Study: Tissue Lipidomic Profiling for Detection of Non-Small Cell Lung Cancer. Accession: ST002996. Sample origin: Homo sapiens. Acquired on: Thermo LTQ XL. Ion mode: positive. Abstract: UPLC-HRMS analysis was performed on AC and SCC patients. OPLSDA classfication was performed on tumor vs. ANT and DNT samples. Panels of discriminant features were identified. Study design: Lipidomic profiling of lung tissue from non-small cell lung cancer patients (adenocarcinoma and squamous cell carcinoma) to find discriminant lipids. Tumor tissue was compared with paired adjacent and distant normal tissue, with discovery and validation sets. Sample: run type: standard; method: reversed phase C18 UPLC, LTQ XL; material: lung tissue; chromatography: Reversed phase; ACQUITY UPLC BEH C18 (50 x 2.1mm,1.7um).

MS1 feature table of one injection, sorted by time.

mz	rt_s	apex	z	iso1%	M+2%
109.0748	758	1.9e3	-	-	-
383.3960	758	1.9e3	-	-	-
174.1111	758	1.2e3	-	-	-
113.1062	760	8.4e3	-	-	-
167.0134	760	2.4e3	-	-	-
96.0795	760	2.2e3	-	-	-
186.9798	760	1.4e3	-	-	-
236.1117	760	1.3e3	-	-	-
220.9327	763	3.7e3	-	-	-
429.3906	763	2.3e3	-	-	-
203.2213	763	2.1e3	-	-	-
279.1510	763	1.7e3	-	-	-
53.9693	763	1.6e3	-	-	-
213.1509	763	1.3e3	-	-	-
131.1168	763	1.2e3	-	-	-
283.3472	763	8.7e2	-	-	-
384.3345	765	4.1e3	-	-	-
401.3749	765	1.8e3	-	-	-
62.0591	765	1.6e3	-	-	-
188.1267	765	1.6e3	-	-	-
338.3329	765	1.5e3	-	-	-
60.0630	765	1.0e3	-	-	-
199.2831	768	5.1e3	-	-	-
328.2609	768	1.6e3	-	-	-
88.5697	768	1.4e3	-	-	-
197.2894	768	1.3e3	-	-	-
223.0741	768	1.2e3	-	-	-
255.1942	768	1.2e3	-	-	-
204.1215	768	1.1e3	-	-	-
197.3736	770	7.9e3	-	-	-
967.0488	770	2.5e3	-	-	-
306.2410	770	1.6e3	-	-	-
139.1223	770	1.2e3	-	-	-
125.1061	772	2.0e3	-	-	-
144.1015	772	2.0e3	-	-	-
98.0589	772	1.6e3	-	-	-
197.0251	772	1.5e3	-	-	-
53.9754	772	1.4e3	-	-	-
243.0045	772	1.3e3	-	-	-
197.3695	775	6.8e3	-	-	-
97.0386	775	1.9e3	-	-	-
192.1369	775	1.5e3	-	-	-
213.0028	777	3.6e3	-	-	-
163.1226	777	2.4e3	-	-	-
172.1330	777	1.9e3	-	-	-
221.0583	777	1.5e3	-	-	-
360.3601	777	1.3e3	-	-	-
167.0800	777	1.3e3	-	-	-
60.4425	777	1.2e3	-	-	-
325.2175	780	3.4e3	-	-	-
101.0702	780	2.4e3	-	-	-
179.0894	780	1.2e3	-	-	-
223.1164	780	1.2e3	-	-	-
432.3832	780	1.1e3	-	-	-
65.3033	780	7.1e2	-	-	-
161.0706	782	2.7e3	-	-	-
284.2928	782	1.5e3	-	-	-
431.4137	782	1.3e3	-	-	-
338.3227	782	1.2e3	-	-	-
68.7709	782	1.0e3	-	-	-
324.2188	784	4.8e3	-	-	-
166.0861	784	2.6e3	-	-	-
125.0697	784	2.0e3	-	-	-
174.1277	784	1.8e3	-	-	-
53.5416	784	1.7e3	-	-	-
427.3858	784	1.5e3	-	-	-
113.0698	784	1.3e3	-	-	-
457.4378	787	2.7e3	-	-	-
234.1321	787	1.5e3	-	-	-
158.0952	787	1.3e3	-	-	-
80.9468	789	4.1e3	-	-	-
256.1760	789	3.8e3	-	-	-
429.8224	789	3.0e3	-	-	-
143.1168	789	2.5e3	-	-	-
231.1144	789	2.0e3	-	-	-
88.5709	789	1.7e3	-	-	-
103.0861	789	1.3e3	-	-	-
371.3250	789	1.2e3	-	-	-
268.1015	789	1.2e3	-	-	-
565.5649	789	1.2e3	-	-	-
709.5138	789	1.1e3	-	-	-
152.0699	792	1.2e4	-	-	-
84.0785	792	8.6e3	-	-	-
114.0901	792	4.3e3	-	-	-
76.0383	792	3.7e3	-	-	-
384.3344	792	3.7e3	-	-	-
431.3862	792	3.1e3	-	-	-
386.3501	792	2.9e3	-	-	-
79.0211	792	2.7e3	-	-	-
138.0561	792	2.4e3	-	-	-
139.1218	792	2.2e3	-	-	-
61.0645	792	1.6e3	-	-	-
114.0903	794	2.9e3	-	-	-
205.0864	794	2.6e3	-	-	-
201.1108	794	1.3e3	-	-	-
144.9817	797	2.4e3	-	-	-
97.0749	797	2.3e3	-	-	-
197.2947	797	1.4e3	-	-	-
104.0694	799	1.3e4	-	-	-
300.1995	799	2.5e3	-	-	-
